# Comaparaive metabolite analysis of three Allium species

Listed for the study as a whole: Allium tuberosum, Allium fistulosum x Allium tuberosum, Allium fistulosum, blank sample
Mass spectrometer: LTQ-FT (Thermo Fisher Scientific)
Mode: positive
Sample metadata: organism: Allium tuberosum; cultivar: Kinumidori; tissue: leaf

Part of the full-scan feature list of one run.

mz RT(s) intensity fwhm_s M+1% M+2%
224.012 2429 5.4e4 14 - -
264.090 2429 2.1e4 47 - -
394.361 2429 1.6e4 18 - -
235.178 2431 2.7e4 28 - -
812.420 2431 2.1e4 102 - -
266.233 2433 2.3e4 56 - -
378.025 2433 2.1e4 65 - -
609.240 2433 1.9e4 20 - -
269.813 2434 1.7e4 22 - -
540.940 2436 1.9e4 42 57 -
810.902 2438 8.5e4 348 - -
625.359 2438 3.7e4 8 - -
376.032 2438 3.4e4 22 - -
142.098 2438 1.6e4 34 - -
558.586 2440 1.6e4 13 90 -
235.183 2444 5.0e4 9 - -
296.609 2446 5.4e4 9 - -
556.164 2446 4.6e4 11 - -
433.242 2446 4.5e4 9 - -
1017.520 2446 3.4e4 7 102 -
515.137 2446 2.5e4 7 - -
1023.517 2446 2.4e4 11 - -
1102.665 2446 1.4e4 25 - -
790.244 2448 9.9e4 11 38 102
846.445 2448 8.1e4 7 53 -
649.386 2448 7.7e4 11 36 -
446.254 2448 7.1e4 13 - -
794.238 2448 3.5e4 11 - -
299.149 2448 2.4e4 15 - -
276.096 2448 2.0e4 11 - -
1023.460 2450 3.9e4 11 71 -
318.090 2450 2.3e4 14 - -
1056.815 2450 1.5e4 15 - -
1124.686 2451 4.9e4 22 - -
378.040 2451 4.2e4 38 - -
239.212 2451 1.9e4 14 - -
285.124 2453 9.2e4 11 33 -
497.304 2453 5.1e4 11 - -
1068.077 2453 4.5e4 11 - -
378.029 2453 3.2e4 83 - -
515.336 2453 1.9e4 7 - -
542.282 2455 1.1e5 9 54 -
379.040 2455 1.0e5 11 9 -
353.269 2455 8.7e4 11 - -
615.248 2455 8.0e4 14 - -
1123.598 2455 5.9e4 9 62 -
1029.639 2455 5.7e4 7 57 -
305.638 2455 5.1e4 11 - -
799.942 2455 5.0e4 7 - -
614.240 2455 3.5e4 11 - -
1068.579 2455 2.8e4 11 - -
390.112 2459 1.0e5 20 - -
469.354 2459 6.3e4 188 - -
376.031 2459 3.8e4 25 - -
541.282 2459 3.5e4 66 - -
540.605 2459 2.0e4 38 - -
655.391 2460 3.8e4 12 - -
224.012 2462 5.4e4 36 - -
810.342 2464 2.2e4 43 - -
782.571 2464 2.2e4 34 - -
378.024 2464 1.7e4 25 - -
810.884 2466 3.8e4 60 - -
409.031 2466 2.6e4 97 - -
489.037 2466 2.4e4 63 - -
682.091 2468 4.2e4 161 32 -
297.083 2468 3.8e4 68 - -
630.192 2468 2.1e4 86 - -
316.089 2468 1.8e4 43 - -
224.012 2470 5.7e4 18 - -
811.376 2470 1.6e4 12 - -
1052.509 2472 3.3e4 14 - -
359.742 2472 1.9e4 12 - -
359.750 2472 1.5e4 16 - -
1057.063 2474 2.2e4 22 - -
269.813 2474 2.2e4 16 - -
317.096 2474 1.4e4 36 - -
1057.597 2476 3.9e4 28 - -
537.142 2476 1.5e4 36 - -
235.174 2476 1.4e4 45 - -
962.548 2478 2.8e4 22 - -
280.248 2478 2.2e4 14 - -
578.312 2478 1.9e4 34 - -
685.187 2478 1.4e4 17 - -
856.060 2480 3.7e4 26 - -
540.606 2480 2.3e4 13 - -
345.282 2480 1.5e4 21 - -
1056.093 2482 5.4e4 67 - -
609.311 2482 2.2e4 32 - -
811.385 2482 1.5e4 15 - -
1147.085 2484 1.7e4 11 - -
1056.063 2484 1.5e4 9 - -
1056.375 2484 1.4e4 25 - -
756.110 2486 2.6e4 93 - -
512.273 2486 2.1e4 41 - -
615.406 2486 2.0e4 16 - -
568.191 2486 2.0e4 15 - -
142.098 2486 1.9e4 14 - -
223.064 2486 1.8e4 31 - -
600.424 2488 5.6e4 14 - -
249.206 2488 4.1e4 20 - -
